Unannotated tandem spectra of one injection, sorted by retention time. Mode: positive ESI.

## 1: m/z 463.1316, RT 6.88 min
m/e  intensity
149.0513  18
207.0314  30
210.0093  19
223.0647  66
224.0663  16
225.0397  19
249.9861  17
266.0223  22
281.0538  17
282.0538  21
297.0760  52
299.0619  100
371.1051  27
461.3156  16

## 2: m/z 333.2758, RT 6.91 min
m/e  intensity
111.1149  6
113.1340  6
133.0604  5
149.0270  20
205.1624  10
224.8924  9
240.2663  7
247.1235  5
255.2105  5
297.2375  6
307.1807  4
315.2773  6
331.3148  6
333.2730  100

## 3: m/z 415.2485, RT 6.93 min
m/e  intensity
123.1151  9
161.1340  9
175.0402  20
190.0468  8
213.0666  7
256.2076  13
257.2001  9
317.2484  12
357.2128  17
375.2365  8
413.2038  9
413.2368  9
413.2810  16
415.2453  100

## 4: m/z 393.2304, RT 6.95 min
m/e  intensity
102.9856  42
103.9888  18
120.9947  29
135.0125  88
136.0171  16
207.0314  100
209.0293  13
283.1535  14
284.1458  13
289.1733  20
307.1907  14
320.0035  13
335.2204  13
372.1739  14

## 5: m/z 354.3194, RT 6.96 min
m/e  intensity
99.0603  29
109.0988  13
118.0910  18
168.1216  13
209.1937  14
241.1025  13
313.3004  27
331.3015  40
332.3076  35
335.2896  41
336.2891  26
352.2151  15
352.3175  30
354.3166  100

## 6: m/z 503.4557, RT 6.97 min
m/e  intensity
123.1142  7
154.0898  3
175.1499  3
209.1170  3
286.0637  3
321.3066  3
364.3178  7
385.3643  4
430.3663  13
431.3762  7
433.1914  4
501.2486  3
501.3553  5
503.4595  100

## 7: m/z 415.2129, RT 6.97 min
m/e  intensity
83.0871  9
120.9914  13
231.0672  8
264.2660  11
264.9095  10
321.2837  10
355.2839  12
395.3020  10
398.3056  10
413.2420  12
413.3192  12
413.3320  14
415.2116  100

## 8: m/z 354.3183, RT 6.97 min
m/e  intensity
100.0628  47
107.9555  40
153.0738  41
161.1347  39
177.1570  30
186.0034  27
228.1958  29
251.1970  34
313.2806  35
315.2287  27
331.3023  100
332.3067  34
349.3211  42
354.3228  93

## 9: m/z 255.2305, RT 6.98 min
m/e  intensity
87.0455  89
111.1102  90
118.9933  47
139.1125  48
141.1592  52
147.1133  100
175.1414  55
183.1736  52
214.2506  72
215.8917  43
219.2079  74
229.9540  65
237.2189  62
255.2268  55

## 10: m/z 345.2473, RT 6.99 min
m/e  intensity
85.1011  38
87.0278  25
97.0978  24
113.1349  23
120.9944  100
139.0441  34
169.1990  15
177.1129  23
234.1612  5
285.2292  8
289.1978  15
306.2060  6
325.2758  15
343.2830  24

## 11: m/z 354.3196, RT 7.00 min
m/e  intensity
75.0251  15
111.1195  18
125.1362  15
195.1342  18
209.1546  15
293.2516  13
298.0372  18
313.2953  20
314.2972  15
331.3069  100
336.2995  13
352.3113  13
352.3564  14
354.3148  56

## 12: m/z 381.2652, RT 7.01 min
m/e  intensity
115.0725  100
142.9382  57
154.1329  47
208.1127  45
222.1412  40
236.8767  49
286.2501  73
320.1320  43
337.2671  51
342.2220  51
343.2225  30
346.2289  47
357.2237  41
379.2882  43

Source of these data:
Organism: Homo sapiens
Acquired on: maXis
Preparation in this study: Saliva extracted with methanol-water (4:1); reverse-phase C18 LC-MS/MS, positive electrospray ionisation, maXis QTOF; features processed with MZmine2 and GNPS.
Dentition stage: Mixed
Method: C18 reverse phase, ESI positive, maXis
Extract: methanol-water (4:1)
Clinical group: healthy, caries free
Material: saliva
Dataset: Children Saliva
MassIVE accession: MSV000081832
